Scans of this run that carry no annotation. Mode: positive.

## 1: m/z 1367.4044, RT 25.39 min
above 50% of base peak | 324.9919; 341.1520; 355.2046; 429.1503; 445.1665
20-50% | 281.0351; 342.1241; 356.3030; 358.9528; 371.2402; 430.2430; 446.3117; 503.2155; 520.2005; 1278.7908; 1279.4014; 1332.2117; 1349.3894
5-20% | 1087.1237; 1145.3820; 1263.4651; 1350.0139

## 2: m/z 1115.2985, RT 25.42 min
above 50% of base peak | 149.0450; 221.0846; 225.0431; 281.0512; 285.0097; 299.0622; 341.0184; 355.0703; 359.0287
20-50% | 239.0953; 282.0509; 300.0612; 342.0197; 356.0718; 357.0684; 360.0290; 361.0261; 415.0375
5-20% | 222.0852; 283.0490; 301.0594; 343.0145

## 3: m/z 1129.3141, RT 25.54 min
above 50% of base peak | 149.0450; 221.0846; 225.0433; 281.0514; 299.0621; 341.0178; 355.0706; 359.0290
20-50% | 239.0952; 266.9990; 282.0519; 285.0100; 342.0182; 356.0711; 357.0683; 360.0294
5-20% | 222.0855; 300.0624; 343.0174; 361.0262; 400.9846; 415.0376

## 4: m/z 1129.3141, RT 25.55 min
above 50% of base peak | 149.0450; 221.0847; 225.0433; 281.0515; 285.0099; 299.0622; 341.0182; 355.0704; 359.0289
20-50% | 222.0850; 239.0953; 266.9990; 282.0520; 300.0625; 342.0184; 356.0710; 360.0292; 400.9852; 415.0375
5-20% | 207.0328; 344.9765; 429.0902

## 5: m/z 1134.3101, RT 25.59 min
above 50% of base peak | 355.0861; 356.0733; 357.0720; 430.0980; 431.1093; 432.1790; 433.0889
20-50% | 267.0238; 281.0142; 283.0240; 341.0467; 343.0494; 358.1038; 359.0756; 429.1084; 505.1058
5-20% | 342.0079; 344.0089; 360.1126; 434.1019; 506.0677; 507.1322

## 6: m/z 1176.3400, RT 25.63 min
above 50% of base peak | 281.1924; 285.0452; 355.3300; 948.3631; 1118.5687; 1146.9536; 1150.3159; 1162.8060
20-50% | 282.0695; 465.4644; 539.4335; 703.7795; 779.0625; 922.1248; 968.2950; 988.3948; 1125.9978; 1131.0854; 1134.3693; 1138.7452; 1158.2034; 1162.0114

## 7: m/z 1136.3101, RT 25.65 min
above 50% of base peak | 355.0937; 356.1046; 357.0545; 358.0546; 359.1127; 431.1069; 432.1411; 433.1575
20-50% | 282.0315; 283.1544; 284.0604; 285.0933; 326.9751; 328.3133; 343.1019; 344.0245; 361.1411; 429.0358; 430.1742; 434.1060; 435.1616; 507.2427

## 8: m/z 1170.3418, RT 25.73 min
above 50% of base peak | 887.8895; 919.9880; 1130.2012; 1142.7716; 1153.2278
20-50% | 685.6329; 889.0389; 957.1247; 999.4794; 1038.9639; 1041.1780; 1051.6327; 1111.4825; 1114.8022; 1115.4106; 1125.9906; 1127.1046; 1141.6550; 1154.1091; 1157.9369
5-20% | 958.1404; 1162.7096

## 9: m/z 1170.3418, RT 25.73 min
above 50% of base peak | 916.3610; 1113.8032; 1115.1987; 1123.7728; 1126.1160; 1135.0708; 1151.8125; 1153.3187
20-50% | 703.7435; 812.9561; 860.4594; 870.1750; 887.7842; 986.0533; 1083.1731; 1099.7845; 1110.0149; 1111.1074; 1112.9545; 1137.5066; 1143.7756; 1164.6035

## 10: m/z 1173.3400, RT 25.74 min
above 50% of base peak | 296.1935; 361.0754; 821.5626; 861.6229; 914.1845; 923.1160; 1103.7623; 1113.9578; 1129.6401; 1130.9279; 1137.1410; 1156.0206; 1159.7175
20-50% | 619.4496; 708.6855; 831.5992; 1066.8210; 1115.9707; 1117.8779; 1125.7969; 1138.4956; 1144.7449

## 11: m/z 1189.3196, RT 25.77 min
above 50% of base peak | 281.0080; 355.0956; 429.0728
20-50% | 341.0916; 356.1510; 357.0779; 430.1192; 431.1751; 503.2015; 504.2169; 505.2247
5-20% | 269.1139; 282.1784; 283.0609; 299.1168; 325.0612; 326.1268; 327.1063; 342.1154; 343.0792; 359.0583; 1172.1031

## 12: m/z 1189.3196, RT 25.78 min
above 50% of base peak | 281.1201; 355.1154; 429.0803; 430.0975
20-50% | 282.1241; 341.0407; 356.0898; 503.1295; 504.1621
5-20% | 265.0469; 267.0599; 285.1098; 295.2053; 299.0526; 300.0848; 325.0710; 342.1085; 358.9621; 360.0920; 369.2329; 415.0540; 1172.0790

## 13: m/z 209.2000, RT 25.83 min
above 50% of base peak | 149.0370; 191.0019
20-50% | 167.0022
5-20% | 139.1332
below 5% | 153.1994; 163.1919; 191.9773

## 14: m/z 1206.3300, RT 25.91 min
above 50% of base peak | 281.0726; 355.0928; 356.1151; 357.0757; 429.1246; 430.1350; 431.1113; 505.1734
20-50% | 267.0763; 282.1662; 283.0601; 327.0289; 341.0651; 342.1132; 343.0435; 359.1297; 432.2009; 433.1158; 503.1105; 504.2728; 506.1571; 1189.4829

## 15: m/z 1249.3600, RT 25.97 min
above 50% of base peak | 939.3859; 1061.1079; 1109.8846; 1161.1322; 1188.6250; 1196.0603; 1210.9667; 1215.8538; 1230.7479; 1233.6580; 1234.7104
20-50% | 346.1402; 685.0388; 918.6706; 961.1702; 1137.3197; 1173.5341; 1191.3824; 1203.5059; 1213.2271; 1214.2095; 1231.5151

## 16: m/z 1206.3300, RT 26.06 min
above 50% of base peak | 281.0501; 341.1063; 343.1261; 355.1253; 357.1304; 429.0422; 430.1883; 431.1015; 505.1840
20-50% | 282.1038; 283.0327; 326.6784; 342.0372; 356.0812; 359.1193; 432.2853; 433.3069; 503.1718; 504.2396
5-20% | 266.9623; 506.1250; 1187.8157

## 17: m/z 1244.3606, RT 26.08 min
above 50% of base peak | 1227.1473
20-50% | 1001.8393; 1014.0501; 1119.0951; 1209.9012; 1210.5231; 1214.8461; 1223.9500; 1227.7927; 1228.5405
5-20% | 579.6826; 698.7377; 749.5084; 971.1860; 990.4224; 1002.9263; 1031.2767; 1057.1202; 1196.9851; 1208.2141; 1211.9222; 1239.7766

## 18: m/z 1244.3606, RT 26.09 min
above 50% of base peak | 1225.9542; 1227.2034
20-50% | 801.5551; 811.7888; 819.7233; 872.6811; 956.0799; 1183.2394; 1184.8772; 1199.0765; 1202.4734; 1207.9038; 1229.7518
5-20% | 849.9537; 911.9048; 987.9493; 1002.9775; 1120.0648; 1190.9896; 1197.3290; 1209.0846; 1221.6486

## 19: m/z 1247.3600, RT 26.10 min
above 50% of base peak | 1229.3177; 1230.4146
20-50% | 685.3381; 865.8002; 922.3605; 1025.3306; 1132.0212; 1158.9269; 1162.8295; 1187.3177; 1188.2600; 1199.0708; 1210.2660; 1211.3683; 1212.1373; 1214.9218
5-20% | 799.7327; 880.0275; 992.2377; 1071.2394; 1113.6860; 1231.3296

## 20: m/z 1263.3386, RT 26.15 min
above 50% of base peak | 355.0488; 356.0107; 429.1757
20-50% | 281.0466; 326.7548; 341.0682; 357.0089; 430.1596; 431.0665; 503.1574; 505.1144
5-20% | 282.0220; 283.1748; 295.1300; 325.0020; 358.9703; 428.4787; 504.1111; 1176.9697; 1204.1582; 1247.1421; 1249.7822

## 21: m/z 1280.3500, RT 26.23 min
above 50% of base peak | 355.1074; 356.0493; 357.1496; 429.0850; 430.1309; 431.0951; 505.2652
20-50% | 281.0399; 281.9996; 283.1362; 285.1381; 325.0424; 341.0481; 342.0847; 343.0957; 358.1031; 359.0362; 432.1821; 503.1667; 504.2239; 506.1960; 1263.1833

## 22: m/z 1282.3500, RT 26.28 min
above 50% of base peak | 355.0691; 356.1037; 357.1251; 431.2723; 432.1740; 507.1517
20-50% | 281.1478; 327.0292; 341.1736; 342.0983; 343.1266; 358.1446; 359.2393; 361.1364; 429.1875; 430.1517; 433.0946; 503.2506; 505.2196; 506.1397; 1265.2350
5-20% | 326.1347

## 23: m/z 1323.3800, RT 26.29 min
above 50% of base peak | 359.2463; 625.3408; 727.6258; 744.0961; 1025.0569; 1263.1832; 1274.7834; 1281.4989; 1301.6708; 1303.9553
20-50% | 615.2065; 1018.2535; 1053.1741; 1134.3766; 1238.7925; 1271.9924; 1275.8467; 1282.6505; 1296.6007; 1299.3982; 1306.3082; 1319.3784

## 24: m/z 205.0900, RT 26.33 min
above 50% of base peak | 205.0866
20-50% | 159.1179; 163.1115; 177.0904; 187.1115
5-20% | 110.8749; 121.1012; 129.9559; 149.0967; 149.1326

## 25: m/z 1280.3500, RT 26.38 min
above 50% of base peak | 343.0727; 355.0392; 356.0732; 357.1164; 429.2028; 430.2007; 431.1710; 505.2922
20-50% | 281.0655; 282.0844; 341.0826; 432.1188; 433.1298; 503.1895; 504.1525; 506.1728; 507.1241
5-20% | 325.1213; 327.0569; 361.0873; 415.9863; 1263.4824

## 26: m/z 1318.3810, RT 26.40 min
above 50% of base peak | 1259.0016; 1269.0986; 1301.5745
20-50% | 519.7895; 967.5680; 1018.6282; 1231.4818; 1261.3282; 1273.4520; 1274.3857; 1278.0399; 1280.6415; 1283.1344; 1286.0773; 1289.7073; 1304.6346
5-20% | 572.6440; 591.3785; 695.6774; 825.9455; 876.9467; 1302.2932

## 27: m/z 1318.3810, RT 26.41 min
above 50% of base peak | 1300.4192; 1301.9086
20-50% | 443.1370; 644.9990; 655.5355; 757.3203; 952.9361; 975.1159; 1062.4404; 1148.7140; 1228.3235; 1255.6881; 1269.0594; 1276.7654; 1279.3976; 1280.3881; 1281.8522; 1282.8220; 1301.1456
5-20% | 778.0567; 1274.4580; 1288.7036

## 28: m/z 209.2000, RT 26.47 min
above 50% of base peak | 149.0093; 191.0984
20-50% | 167.0228
below 5% | 139.1795; 153.1621; 190.0256

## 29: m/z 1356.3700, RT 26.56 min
above 50% of base peak | 343.1205; 355.1548; 356.1211; 357.1180; 429.1560; 430.1283; 431.1344; 432.1649; 433.1730
20-50% | 281.1673; 282.1268; 283.0903; 325.0497; 327.0507; 341.0298; 342.0832; 358.1081; 359.0863; 503.4855; 505.1574; 506.1926; 507.2011

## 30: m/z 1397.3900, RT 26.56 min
above 50% of base peak | 1223.3960; 1281.0912; 1308.9695; 1334.6017; 1343.9541
20-50% | 430.0329; 850.7184; 874.8915; 1042.0448; 1117.2448; 1144.9806; 1165.3506; 1220.2198; 1337.7021; 1346.6378; 1371.5100; 1378.5966; 1381.8260
5-20% | 577.7032; 1145.9185; 1338.4900; 1352.0516

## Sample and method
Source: Homo sapiens
MS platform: LTQ Orbitrap Velos
Method: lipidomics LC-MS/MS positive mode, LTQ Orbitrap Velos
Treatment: mock infection (no virus)
Material: hepatocarcinoma cell line cells
Time: 24 h
Extract: chloroform/methanol lipid phase (MPLEx)
Project: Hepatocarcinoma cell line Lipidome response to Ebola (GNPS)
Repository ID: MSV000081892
